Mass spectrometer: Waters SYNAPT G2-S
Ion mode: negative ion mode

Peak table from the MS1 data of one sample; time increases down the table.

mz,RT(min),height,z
852.447,12.73,6.2e2,1
874.577,12.73,5.4e2,1
745.547,12.73,5.1e2,-
840.421,12.73,5.0e2,-
842.544,12.73,5.0e2,1
746.508,12.73,4.9e2,-
922.573,12.73,4.7e2,1
508.339,12.73,4.7e2,-
895.548,12.73,4.6e2,1
955.597,12.73,4.3e2,-
812.517,12.73,4.1e2,-
791.480,12.73,4.0e2,-
843.516,12.73,3.8e2,-
266.150,12.73,3.8e2,-
117.929,12.73,3.8e2,-
798.523,12.73,3.7e2,-
835.504,12.73,3.6e2,-
844.507,12.73,3.5e2,1
905.585,12.73,3.4e2,-
774.539,12.73,3.4e2,-
786.503,12.74,1.2e3,1
898.575,12.74,9.9e2,1
776.558,12.74,6.4e2,1
914.573,12.74,5.9e2,1
842.553,12.74,4.2e2,1
805.557,12.74,4.1e2,-
793.542,12.74,3.8e2,-
837.410,12.76,5.4e2,-
878.588,12.76,4.0e2,-
869.459,12.76,4.0e2,1
830.515,12.76,3.5e2,-
793.505,12.76,3.4e2,-
804.570,12.79,1.3e3,1
791.544,12.79,6.8e2,-
213.015,12.79,4.7e2,-
844.464,12.79,3.6e2,-
855.590,12.81,6.3e2,1
335.295,12.81,5.4e2,-
359.153,12.84,1.8e3,-
427.216,12.84,1.1e3,-
802.561,12.84,7.8e2,-
876.567,12.84,5.3e2,1
466.308,12.84,4.2e2,-
879.562,12.84,3.5e2,-
585.327,12.86,6.8e2,1
923.545,12.86,6.0e2,-
677.431,12.86,4.8e2,-
860.432,12.87,1.2e3,1
780.541,12.87,3.8e2,1
876.443,12.91,6.9e2,-
251.131,12.91,4.0e2,-
787.516,12.91,3.7e2,-
922.541,12.93,1.2e3,-
937.593,12.93,4.7e2,1
255.233,12.96,1.3e3,1
891.455,12.96,3.6e2,-
903.574,13.04,3.8e2,-
365.343,13.06,4.5e2,-
860.442,13.09,6.2e2,-
938.572,13.14,4.5e2,-
850.561,13.18,7.7e2,-
896.561,13.21,2.6e3,-
948.557,13.21,9.4e2,-
872.556,13.21,5.0e2,-
886.453,13.21,4.5e2,1
922.542,13.22,5.4e2,-
955.599,13.24,1.1e3,-
897.564,13.26,1.4e3,-
605.374,13.27,6.1e2,-
816.453,13.27,4.5e2,-
872.548,13.27,4.1e2,-
149.995,13.31,7.6e2,-
135.971,13.33,2.7e3,-
142.924,13.36,2.9e3,-
97.934,13.36,1.2e3,-
267.145,13.39,3.1e3,-
922.576,13.39,2.6e3,1
750.542,13.39,2.5e3,1
904.587,13.39,2.3e3,1
793.553,13.39,2.1e3,-
871.579,13.39,1.5e3,-
774.502,13.39,1.4e3,-
235.101,13.39,1.4e3,-
898.575,13.39,1.3e3,1
139.930,13.39,1.2e3,-
920.561,13.39,1.1e3,1
780.552,13.39,9.6e2,1
96.960,13.39,8.5e2,-
748.489,13.39,8.4e2,-
734.473,13.39,7.6e2,1
774.541,13.39,7.6e2,-
887.529,13.39,7.3e2,1
949.560,13.39,7.1e2,-
736.490,13.39,6.4e2,-
570.319,13.39,5.9e2,-
712.489,13.39,4.6e2,-
778.500,13.39,3.7e2,-
826.482,13.39,3.7e2,-
337.205,13.41,3.0e3,-
1024.480,13.41,3.0e3,1
323.190,13.41,2.2e3,-
311.168,13.41,2.2e3,-
100.934,13.41,2.1e3,-
840.440,13.41,2.1e3,-
297.152,13.41,2.0e3,-
887.453,13.41,1.7e3,-
880.477,13.41,1.7e3,-
1052.508,13.41,1.6e3,1
876.441,13.41,1.6e3,1
381.231,13.41,1.3e3,-
351.220,13.41,1.2e3,-
834.399,13.41,1.1e3,-
914.462,13.41,1.1e3,-
812.413,13.41,1.0e3,-
793.498,13.41,9.0e2,1
769.497,13.41,9.0e2,1
677.432,13.41,7.9e2,-
839.483,13.41,7.3e2,-
791.487,13.41,7.3e2,-
841.504,13.41,7.2e2,-
879.502,13.41,7.2e2,-
367.214,13.41,6.7e2,-
688.491,13.41,6.3e2,-
795.510,13.41,5.7e2,1
634.334,13.41,4.1e2,-
843.512,13.41,4.0e2,-
846.534,13.41,3.9e2,-
321.210,13.42,3.5e3,-
840.527,13.42,3.4e3,1
900.502,13.42,3.1e3,1
844.557,13.42,3.1e3,1
275.169,13.42,3.0e3,1
898.482,13.42,2.7e3,1
600.200,13.42,2.6e3,1
896.469,13.42,2.4e3,1
277.184,13.42,2.4e3,-
624.201,13.42,2.2e3,1
291.199,13.42,2.1e3,-
214.859,13.42,1.9e3,-
848.470,13.42,1.9e3,1
816.524,13.42,1.7e3,-
818.539,13.42,1.7e3,-
114.934,13.42,1.6e3,-
950.516,13.42,1.6e3,-
325.183,13.42,1.5e3,-
118.928,13.42,1.5e3,-
949.520,13.42,1.2e3,-
886.445,13.42,1.2e3,-
872.469,13.42,9.9e2,-
868.554,13.42,9.0e2,1
303.200,13.42,9.0e2,-
932.516,13.42,8.4e2,1
769.545,13.42,7.1e2,-
621.332,13.42,6.6e2,-
760.487,13.42,6.1e2,-
844.523,13.42,5.7e2,-
772.571,13.42,5.1e2,-
930.502,13.42,4.3e2,-
864.576,13.44,1.1e3,1
303.232,13.44,8.3e2,-
952.526,13.44,7.9e2,-
504.309,13.44,7.4e2,-
848.540,13.44,6.9e2,1
822.527,13.44,6.8e2,-
552.307,13.44,6.2e2,-
862.513,13.44,5.8e2,-
828.497,13.44,5.3e2,-
697.356,13.44,4.7e2,-
566.341,13.44,4.2e2,-
798.525,13.44,4.1e2,-
812.505,13.44,3.8e2,-
800.540,13.46,3.3e3,1
738.505,13.46,2.7e3,1
599.318,13.46,2.6e3,1
747.562,13.46,2.3e3,1
816.554,13.46,2.2e3,1
740.518,13.46,2.0e3,1
526.290,13.46,1.8e3,1
774.527,13.46,1.6e3,1
942.473,13.46,1.6e3,1
480.308,13.46,1.5e3,-
476.276,13.46,1.3e3,-
612.327,13.46,1.1e3,1
564.329,13.46,1.1e3,-
902.421,13.46,1.0e3,1
528.308,13.46,9.9e2,-
687.542,13.46,9.8e2,-
836.540,13.46,8.8e2,-
327.233,13.46,8.0e2,-
847.476,13.46,7.3e2,-
568.362,13.46,6.6e2,-
892.528,13.46,6.5e2,1
848.488,13.46,6.4e2,-
478.292,13.46,6.3e2,-
862.554,13.46,6.0e2,-
947.508,13.46,4.8e2,-
990.472,13.46,4.8e2,-
452.278,13.46,4.5e2,-
662.326,13.46,4.2e2,-
943.464,13.46,4.2e2,-
